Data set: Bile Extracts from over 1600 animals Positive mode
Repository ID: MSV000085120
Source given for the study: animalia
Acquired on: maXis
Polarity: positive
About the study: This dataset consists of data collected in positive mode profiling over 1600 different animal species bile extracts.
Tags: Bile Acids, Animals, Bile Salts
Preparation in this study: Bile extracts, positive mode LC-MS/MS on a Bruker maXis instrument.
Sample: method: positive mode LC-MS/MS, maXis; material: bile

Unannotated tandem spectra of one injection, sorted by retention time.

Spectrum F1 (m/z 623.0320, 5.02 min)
top [> 60 %]: 540.0062 / 623.0319. high [25–60 %]: 477.9876 / 558.0180. mid [5–25 %]: 393.9703 / 413.9803 / 415.9724 / 455.9876 / 475.9934 / 541.0058.

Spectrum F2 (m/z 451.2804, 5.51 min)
top [> 60 %]: 451.2792. mid [5–25 %]: 104.1109 / 184.0763. low [≤ 5 %]: 119.0844 / 125.0008 / 145.0989 / 255.2099 / 272.1131 / 348.1528 / 449.2675.

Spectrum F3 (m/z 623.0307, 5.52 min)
top [> 60 %]: 540.0070 / 623.0332. high [25–60 %]: 475.9926 / 477.9887 / 558.0163. mid [5–25 %]: 331.9554 / 393.9701 / 413.9776 / 415.9728 / 455.9879.

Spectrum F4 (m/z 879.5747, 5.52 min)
top [> 60 %]: 451.2801. high [25–60 %]: 452.2841. mid [5–25 %]: 453.2949.

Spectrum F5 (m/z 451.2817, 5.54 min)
top [> 60 %]: 451.2809. mid [5–25 %]: 107.0881 / 184.0739 / 449.2502. low [≤ 5 %]: 104.1076 / 132.0153 / 134.0108 / 175.1487 / 214.1381 / 448.2306.

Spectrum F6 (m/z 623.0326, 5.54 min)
top [> 60 %]: 540.0059 / 623.0306. high [25–60 %]: 475.9908 / 477.9903 / 558.0151. mid [5–25 %]: 393.9675 / 413.9749 / 415.9688 / 455.9862 / 541.0110.

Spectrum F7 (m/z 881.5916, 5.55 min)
top [> 60 %]: 453.2945. high [25–60 %]: 451.2801. mid [5–25 %]: 452.2845 / 454.2987.

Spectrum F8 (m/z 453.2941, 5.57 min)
top [> 60 %]: 451.2794 / 453.2955. mid [5–25 %]: 104.1054 / 184.0734.

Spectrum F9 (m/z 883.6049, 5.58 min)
top [> 60 %]: 451.2793. high [25–60 %]: 452.2850 / 453.2925. mid [5–25 %]: 454.2997.

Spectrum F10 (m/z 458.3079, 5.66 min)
top [> 60 %]: 441.3311. high [25–60 %]: 107.0854 / 145.0997 / 159.1189 / 171.1207 / 173.1327 / 199.1490 / 421.3031 / 423.3258. mid [5–25 %]: 133.1047.

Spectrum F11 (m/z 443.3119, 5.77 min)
top [> 60 %]: 443.3112. mid [5–25 %]: 145.1066 / 147.1168 / 159.1198 / 161.1361 / 173.1373 / 199.1519 / 213.1657 / 425.3392 / 441.3005.

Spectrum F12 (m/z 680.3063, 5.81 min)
top [> 60 %]: 680.3018. mid [5–25 %]: 210.0435. low [≤ 5 %]: 184.0753 / 216.9707 / 254.0759 / 331.0186 / 361.0400 / 439.2818 / 486.2576 / 622.0308.

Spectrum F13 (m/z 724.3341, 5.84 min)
top [> 60 %]: 724.3284. low [≤ 5 %]: 157.0820 / 184.0694 / 194.0490 / 210.0402 / 213.9657 / 227.1187 / 262.9263 / 269.2256 / 384.3031.

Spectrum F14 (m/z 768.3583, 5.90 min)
top [> 60 %]: 768.3564. mid [5–25 %]: 184.0722 / 210.0412. low [≤ 5 %]: 104.1071 / 126.0232 / 142.9396 / 165.0958 / 349.2435 / 459.2426 / 518.3196.

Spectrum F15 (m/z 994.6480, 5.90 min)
top [> 60 %]: 496.3377. high [25–60 %]: 184.0735 / 497.3385. mid [5–25 %]: 104.1099 / 459.2439 / 478.3225 / 497.2907 / 499.3420 / 518.3219 / 519.3267.

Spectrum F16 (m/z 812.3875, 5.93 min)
top [> 60 %]: 184.0735. high [25–60 %]: 812.3879. mid [5–25 %]: 185.0747.

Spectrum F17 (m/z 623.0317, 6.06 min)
top [> 60 %]: 540.0073 / 623.0332. high [25–60 %]: 477.9887 / 558.0175. mid [5–25 %]: 331.9535 / 393.9696 / 413.9755 / 415.9748 / 455.9867 / 475.9948.

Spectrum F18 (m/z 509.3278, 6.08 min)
top [> 60 %]: 491.3107. high [25–60 %]: 145.1039 / 147.1169 / 213.1638 / 227.1781 / 255.2096 / 393.3477 / 411.3603 / 492.3231. mid [5–25 %]: 199.1477.

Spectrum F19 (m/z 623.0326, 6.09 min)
top [> 60 %]: 540.0051 / 623.0302. high [25–60 %]: 477.9882 / 558.0164 / 601.3067. mid [5–25 %]: 331.9478 / 393.9681 / 455.9875 / 475.9918 / 541.0106.

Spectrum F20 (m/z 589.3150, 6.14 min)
top [> 60 %]: 589.3113. high [25–60 %]: 142.9401. mid [5–25 %]: 233.1849 / 277.2177 / 471.2949. low [≤ 5 %]: 140.0686 / 159.1269 / 183.9641 / 193.1099 / 235.0877.

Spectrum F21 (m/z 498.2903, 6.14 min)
top [> 60 %]: 184.0725. mid [5–25 %]: 104.1052 / 126.0286 / 161.1255 / 185.0763 / 199.1522 / 208.0667 / 212.1474 / 215.1874 / 462.2596.

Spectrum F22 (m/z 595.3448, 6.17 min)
top [> 60 %]: 595.3425. low [≤ 5 %]: 125.0021 / 142.9398 / 169.0472 / 227.1792 / 453.2787 / 465.2983 / 471.2735 / 537.3338 / 538.3331.

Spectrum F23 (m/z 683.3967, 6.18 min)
top [> 60 %]: 683.4003. mid [5–25 %]: 184.0732 / 486.2589 / 625.3962. low [≤ 5 %]: 103.0379 / 184.0517 / 285.1435 / 453.3023 / 560.2488 / 621.9926.

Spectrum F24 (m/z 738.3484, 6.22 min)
top [> 60 %]: 738.3470. mid [5–25 %]: 210.0390. low [≤ 5 %]: 148.0098 / 166.0233 / 184.0776 / 225.9742 / 291.2306 / 328.1604 / 453.2939 / 612.2810.

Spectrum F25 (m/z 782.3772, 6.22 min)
top [> 60 %]: 782.3716. mid [5–25 %]: 184.0736 / 210.0443. low [≤ 5 %]: 146.9920 / 225.9716 / 342.0518 / 342.1315 / 453.2995 / 454.2871 / 589.2692.

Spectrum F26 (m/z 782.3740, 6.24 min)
top [> 60 %]: 782.3721. mid [5–25 %]: 184.0757. low [≤ 5 %]: 146.9842 / 164.9271 / 210.0408 / 211.0445 / 212.0464 / 291.2284 / 386.1628 / 454.3027.

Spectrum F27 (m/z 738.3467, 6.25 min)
top [> 60 %]: 738.3467. mid [5–25 %]: 210.0441. low [≤ 5 %]: 152.0406 / 177.1076 / 184.0734 / 211.0462 / 212.0359 / 225.9782 / 247.1978 / 291.2330.

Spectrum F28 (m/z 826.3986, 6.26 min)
top [> 60 %]: 826.3986. mid [5–25 %]: 184.0704. low [≤ 5 %]: 210.0440 / 298.1006 / 329.1879 / 341.2864 / 369.1757 / 371.1414 / 393.1654 / 561.2712.

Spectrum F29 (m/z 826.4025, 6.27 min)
top [> 60 %]: 826.4029. mid [5–25 %]: 184.0731. low [≤ 5 %]: 104.1048 / 210.0419 / 329.2164 / 386.1036 / 740.2789 / 806.4172 / 807.4031 / 824.4180.

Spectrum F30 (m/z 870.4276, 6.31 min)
top [> 60 %]: 870.4293. mid [5–25 %]: 210.0428. low [≤ 5 %]: 184.0724 / 291.1313 / 291.2291 / 487.2824 / 546.3575 / 738.3309 / 849.3499 / 849.4402.
